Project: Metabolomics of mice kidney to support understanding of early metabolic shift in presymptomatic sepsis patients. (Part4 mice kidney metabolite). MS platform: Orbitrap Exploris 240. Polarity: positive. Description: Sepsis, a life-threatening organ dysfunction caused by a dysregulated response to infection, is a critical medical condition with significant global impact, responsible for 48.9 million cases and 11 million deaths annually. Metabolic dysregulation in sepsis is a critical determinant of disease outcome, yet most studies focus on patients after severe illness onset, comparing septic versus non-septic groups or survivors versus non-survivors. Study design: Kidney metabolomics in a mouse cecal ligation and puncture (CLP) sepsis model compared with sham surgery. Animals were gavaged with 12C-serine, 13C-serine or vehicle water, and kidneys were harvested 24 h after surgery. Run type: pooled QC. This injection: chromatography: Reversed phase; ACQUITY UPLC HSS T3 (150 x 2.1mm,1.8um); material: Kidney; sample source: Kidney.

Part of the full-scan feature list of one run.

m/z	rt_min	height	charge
575.125	5.05	9.1e5	-
459.293	5.05	7.1e5	-
276.144	5.05	6.7e5	-
138.043	5.05	5.9e5	-
187.108	5.05	5.5e5	-
369.013	5.05	5.1e5	-
370.209	5.05	4.8e5	-
317.182	5.05	4.4e5	-
313.125	5.05	2.7e5	-
398.203	5.05	2.5e5	-
630.167	5.06	4.8e5	-
388.256	5.06	4.3e5	-
129.055	5.06	4.0e5	-
409.220	5.06	3.2e5	-
599.091	5.06	2.9e5	-
416.005	5.06	2.8e5	-
366.698	5.06	2.6e5	-
147.076	5.06	2.4e5	-
417.246	5.08	1.5e6	1
217.118	5.08	1.4e6	-
319.709	5.08	5.6e5	2
502.785	5.08	5.4e5	2
375.235	5.08	5.0e5	-
442.769	5.08	4.0e5	2
288.144	5.08	2.5e5	-
388.154	5.09	1.2e6	1
345.225	5.09	1.0e6	-
201.123	5.09	8.5e5	-
274.176	5.09	8.3e5	-
479.256	5.09	3.9e5	2
316.187	5.09	3.6e5	-
427.266	5.09	3.5e5	2
311.180	5.09	3.3e5	-
515.793	5.09	3.3e5	2
223.118	5.10	9.4e5	1
466.241	5.10	8.2e5	1
225.645	5.10	3.2e5	-
222.079	5.11	5.7e5	-
359.265	5.11	5.2e5	-
269.113	5.11	5.0e5	-
374.240	5.11	4.5e5	-
284.166	5.11	3.6e5	-
374.204	5.11	3.0e5	1
303.166	5.11	2.9e5	-
488.236	5.11	2.6e5	-
284.099	5.12	1.3e6	1
152.057	5.12	1.1e6	1
428.287	5.12	5.9e5	1
331.234	5.12	5.5e5	1
306.081	5.12	3.9e5	-
490.599	5.12	3.4e5	3
320.145	5.12	3.2e5	-
267.098	5.12	2.4e5	-
225.121	5.13	8.5e5	-
284.124	5.13	5.5e5	-
302.135	5.13	5.5e5	-
331.198	5.13	5.3e5	-
342.127	5.13	4.9e5	-
290.171	5.13	4.5e5	-
471.220	5.13	3.5e5	-
332.182	5.13	3.1e5	-
508.288	5.13	2.4e5	-
430.229	5.14	4.7e5	1
529.309	5.14	3.8e5	-
478.244	5.14	2.8e5	-
320.170	5.14	2.7e5	-
344.674	5.14	2.5e5	2
280.129	5.15	1.4e6	1
89.060	5.15	9.1e5	-
246.145	5.15	7.7e5	-
241.118	5.15	7.3e5	-
409.219	5.15	6.9e5	1
258.145	5.15	5.6e5	-
240.134	5.15	5.6e5	-
353.553	5.15	4.7e5	3
529.825	5.15	4.3e5	2
588.310	5.15	3.7e5	-
317.218	5.15	2.9e5	-
173.078	5.15	2.6e5	-
349.549	5.15	2.4e5	-
245.113	5.17	5.7e5	-
533.293	5.17	4.6e5	1
296.124	5.17	4.3e5	1
495.249	5.17	3.4e5	2
361.208	5.17	2.6e5	1
265.182	5.17	2.5e5	-
259.079	5.18	1.4e6	-
473.308	5.18	9.8e5	-
219.086	5.18	8.8e5	-
201.076	5.18	6.3e5	-
141.018	5.18	5.9e5	-
177.039	5.18	5.2e5	-
254.123	5.18	5.0e5	-
292.169	5.18	4.9e5	-
85.028	5.18	4.0e5	-
293.113	5.18	3.6e5	1
495.169	5.18	2.9e5	-
499.288	5.19	1.8e6	1
276.155	5.19	8.9e5	-
253.093	5.19	7.8e5	-
90.055	5.19	7.4e5	-
291.049	5.19	6.5e5	-
460.277	5.19	6.3e5	-
345.213	5.19	4.4e5	-
298.137	5.19	3.9e5	-
114.055	5.19	3.8e5	-
215.660	5.19	3.6e5	-
467.225	5.19	3.6e5	-
444.261	5.19	3.4e5	2
203.102	5.19	2.5e5	-
236.128	5.19	2.5e5	-
391.219	5.19	2.4e5	-
253.118	5.20	1.6e6	-
243.183	5.20	7.0e5	2
289.176	5.20	5.5e5	-
444.293	5.20	4.4e5	-
485.359	5.20	3.7e5	-
799.395	5.20	2.4e5	1
99.044	5.21	1.6e6	-
400.201	5.21	1.5e6	2
359.240	5.21	9.2e5	1
287.171	5.21	4.8e5	-
387.272	5.21	4.7e5	1
573.336	5.21	3.3e5	-
375.188	5.21	2.7e5	-
344.198	5.21	2.5e5	2
318.185	5.21	2.4e5	-
308.159	5.21	2.4e5	-
244.191	5.22	7.5e5	-
276.144	5.22	5.1e5	-
555.253	5.22	3.1e5	-
310.140	5.23	1.4e6	1
208.133	5.23	1.1e6	1
486.304	5.23	7.3e5	-
373.185	5.23	7.0e5	2
243.655	5.23	4.9e5	-
389.251	5.23	3.7e5	1
211.105	5.24	1.4e6	-
488.283	5.24	4.3e5	-
183.113	5.24	2.6e5	-
152.057	5.26	1.3e6	-
549.617	5.26	6.4e5	3
166.047	5.26	4.5e5	-
424.199	5.26	4.0e5	2
324.192	5.26	3.9e5	1
268.104	5.26	3.5e5	-
126.055	5.26	3.4e5	-
239.648	5.26	3.0e5	-
290.086	5.26	2.5e5	-
241.116	5.27	1.2e6	-
120.065	5.27	1.1e6	-
260.161	5.27	9.4e5	-
283.129	5.27	6.9e5	-
357.213	5.27	6.8e5	-
201.123	5.27	4.5e5	-
553.298	5.27	4.2e5	-
455.748	5.28	2.1e6	2
365.222	5.28	7.5e5	2
282.142	5.28	3.9e5	-
171.113	5.28	3.4e5	-
165.031	5.28	2.4e5	-
359.240	5.29	8.8e5	1
283.176	5.29	5.9e5	-
551.312	5.29	5.5e5	2
285.156	5.29	5.1e5	-
245.100	5.29	5.0e5	-
578.628	5.29	4.7e5	3
359.553	5.29	3.3e5	3
538.826	5.29	3.2e5	2
462.269	5.29	3.0e5	2
253.118	5.30	1.9e6	1
346.197	5.30	9.0e5	-
333.192	5.30	4.9e5	-
272.190	5.30	3.3e5	-
464.235	5.30	3.3e5	1
431.225	5.30	2.5e5	-
235.111	5.31	2.0e6	1
132.102	5.31	1.3e6	-
387.272	5.31	6.5e5	-
365.128	5.31	6.1e5	-
533.236	5.31	5.6e5	-
409.220	5.31	5.2e5	-
229.663	5.31	3.6e5	-
239.137	5.32	1.1e6	-
433.302	5.32	7.7e5	-
245.150	5.32	6.5e5	2
402.246	5.32	6.3e5	-
328.198	5.32	5.8e5	2
320.175	5.32	5.3e5	-
361.245	5.32	4.7e5	-
580.349	5.32	3.9e5	2
488.283	5.32	3.1e5	-
387.236	5.32	2.7e5	3
331.234	5.32	2.7e5	-
192.138	5.33	8.6e5	1
302.196	5.33	7.7e5	-
480.282	5.33	5.9e5	1
277.164	5.33	5.9e5	2
430.278	5.33	3.9e5	-
586.831	5.33	2.7e5	-
285.083	5.35	2.1e6	-
307.065	5.35	1.7e6	-
345.225	5.35	5.8e5	1
451.267	5.35	4.8e5	-
359.229	5.35	4.7e5	-
297.108	5.35	4.7e5	-
637.355	5.35	3.9e5	2
211.071	5.35	3.6e5	-
417.198	5.35	3.5e5	-
323.039	5.35	3.1e5	-
363.753	5.35	3.0e5	-
389.252	5.35	2.7e5	-
294.145	5.36	2.1e6	1
201.123	5.36	1.9e6	1
470.309	5.36	8.6e5	1
130.086	5.36	4.5e5	-
416.287	5.36	4.1e5	-
311.124	5.36	3.8e5	-
429.264	5.36	3.7e5	-
373.256	5.36	3.4e5	-
293.113	5.36	3.0e5	-
581.252	5.36	2.4e5	-
352.198	5.37	1.9e6	1
441.251	5.37	1.7e6	2
321.706	5.37	9.0e5	2
279.134	5.37	8.8e5	1
267.643	5.37	6.1e5	-
391.712	5.37	5.4e5	2
276.181	5.37	3.7e5	-
534.279	5.37	3.7e5	-
335.704	5.37	3.3e5	2
499.239	5.37	3.0e5	-
440.176	5.37	2.7e5	-
303.145	5.38	1.4e6	1
421.193	5.38	1.2e6	1
190.107	5.38	1.1e6	-
172.097	5.38	1.1e6	-
136.062	5.38	6.1e5	-
443.175	5.38	5.5e5	1
212.089	5.38	4.7e5	-
424.741	5.38	3.7e5	2
538.802	5.38	3.7e5	2
416.262	5.38	3.1e5	1
373.220	5.38	3.0e5	-
250.144	5.38	2.6e5	-
150.055	5.39	1.3e6	-
331.234	5.39	7.2e5	1
183.076	5.39	6.0e5	-
424.212	5.39	5.7e5	2
81.033	5.39	4.8e5	-
332.171	5.39	4.7e5	-
337.080	5.39	4.4e5	-
182.081	5.39	3.8e5	-
403.219	5.39	3.1e5	-
151.061	5.39	2.6e5	-
375.235	5.40	6.6e5	-
584.297	5.40	5.0e5	2
230.139	5.40	4.1e5	-
459.252	5.40	3.8e5	2
397.172	5.40	2.7e5	-
510.939	5.40	2.5e5	3
485.359	5.41	1.9e6	1
285.083	5.41	1.1e6	-
307.065	5.41	8.9e5	-
445.770	5.41	7.1e5	2
514.262	5.41	5.3e5	1
359.265	5.41	4.5e5	-
411.745	5.41	3.4e5	-
407.229	5.42	3.7e5	1
278.117	5.42	3.3e5	-
372.704	5.42	2.4e5	2
146.081	5.44	1.6e6	-
235.111	5.44	7.4e5	-
467.741	5.44	6.8e5	2
144.065	5.44	6.0e5	-
168.063	5.44	4.6e5	-
391.896	5.44	3.1e5	-
282.143	5.44	2.8e5	-
252.109	5.45	1.3e6	1
298.115	5.45	1.3e6	1
334.186	5.45	1.1e6	1
241.118	5.45	7.4e5	-
373.256	5.45	7.3e5	-
456.731	5.45	3.2e5	2
147.047	5.46	1.3e6	-
104.053	5.46	1.1e6	-
445.277	5.46	6.8e5	-
465.293	5.46	5.5e5	2
318.202	5.46	3.2e5	-
338.171	5.46	2.7e5	-
144.138	5.46	2.7e5	-
551.319	5.47	8.9e5	1
281.113	5.47	6.3e5	-
247.129	5.47	3.3e5	-
414.264	5.48	1.0e6	-
361.198	5.48	8.0e5	-
340.198	5.48	6.8e5	-
265.195	5.48	5.8e5	-
239.149	5.48	2.4e5	-
501.719	5.49	7.7e5	2
252.159	5.49	6.7e5	1
332.170	5.49	6.0e5	-
328.148	5.49	3.9e5	-
393.225	5.49	3.8e5	-
331.234	5.49	3.0e5	-
451.266	5.49	2.4e5	-
320.175	5.50	1.6e6	1
288.192	5.50	9.6e5	-
267.098	5.50	5.9e5	-
289.176	5.50	5.7e5	-
172.097	5.50	5.1e5	-
373.706	5.50	4.5e5	2
310.140	5.50	4.5e5	-
306.166	5.50	4.4e5	-
133.061	5.50	4.4e5	-
433.751	5.50	4.3e5	-
746.403	5.50	3.8e5	-
199.144	5.50	2.9e5	-
158.100	5.50	2.7e5	-
574.314	5.52	2.0e6	1
219.134	5.52	1.5e6	-
401.185	5.52	1.2e6	-
354.115	5.52	1.1e6	-
543.799	5.52	9.6e5	2
347.266	5.52	8.0e5	-
387.272	5.52	6.4e5	-
138.093	5.52	4.5e5	-
303.166	5.52	4.1e5	-
430.277	5.52	3.7e5	-
370.208	5.52	3.3e5	-
304.176	5.52	3.2e5	-
402.271	5.52	2.9e5	-
474.257	5.52	2.9e5	2
325.148	5.52	2.7e5	-
434.280	5.52	2.5e5	-
157.110	5.53	2.1e6	1
265.079	5.53	2.0e6	-
231.134	5.53	1.7e6	1
274.061	5.53	1.3e6	1
156.104	5.53	1.0e6	-
137.087	5.53	7.6e5	-
126.118	5.53	6.8e5	-
175.134	5.53	4.8e5	-
109.092	5.53	3.2e5	-
474.736	5.53	2.9e5	2
416.227	5.53	2.7e5	-
456.293	5.53	2.6e5	-
136.081	5.53	2.5e5	-
195.112	5.53	2.4e5	-
360.214	5.54	1.8e6	2
521.252	5.54	1.2e6	2
104.053	5.54	1.0e6	-
276.155	5.54	8.2e5	-
377.203	5.54	6.7e5	-
302.160	5.54	5.8e5	-
298.138	5.54	4.4e5	-
187.108	5.54	4.1e5	-
182.092	5.54	3.7e5	-
227.139	5.55	1.7e6	1
251.106	5.55	1.3e6	-
209.102	5.55	7.2e5	-
307.709	5.55	5.9e5	-
290.171	5.55	4.2e5	-
474.304	5.55	3.9e5	-
389.253	5.55	3.4e5	-
393.135	5.55	3.2e5	-
551.258	5.55	3.0e5	-
298.115	5.55	2.9e5	-
163.096	5.55	2.5e5	-
509.315	5.55	2.5e5	-
215.139	5.56	1.4e6	1
331.234	5.56	1.1e6	-
393.169	5.56	7.2e5	-
171.113	5.56	7.0e5	-
134.081	5.56	5.4e5	-
368.145	5.56	5.4e5	-
421.256	5.56	5.0e5	1
558.214	5.56	4.4e5	-
490.215	5.56	3.8e5	-
255.132	5.56	3.0e5	-
131.049	5.57	1.6e6	-
550.163	5.57	1.5e6	-
266.011	5.57	1.0e6	1
385.085	5.57	9.7e5	1
210.074	5.57	9.7e5	-
103.054	5.57	7.3e5	-
375.224	5.57	6.7e5	-
434.240	5.57	6.3e5	-
347.193	5.57	5.8e5	-
317.182	5.57	4.7e5	-
572.145	5.57	4.4e5	-
170.081	5.57	4.2e5	-
487.257	5.57	3.9e5	2
407.209	5.57	3.5e5	-
445.277	5.57	3.1e5	-
369.175	5.57	3.1e5	-
604.332	5.57	2.9e5	3
354.214	5.57	2.9e5	-
107.049	5.57	2.6e5	-
389.238	5.57	2.5e5	-
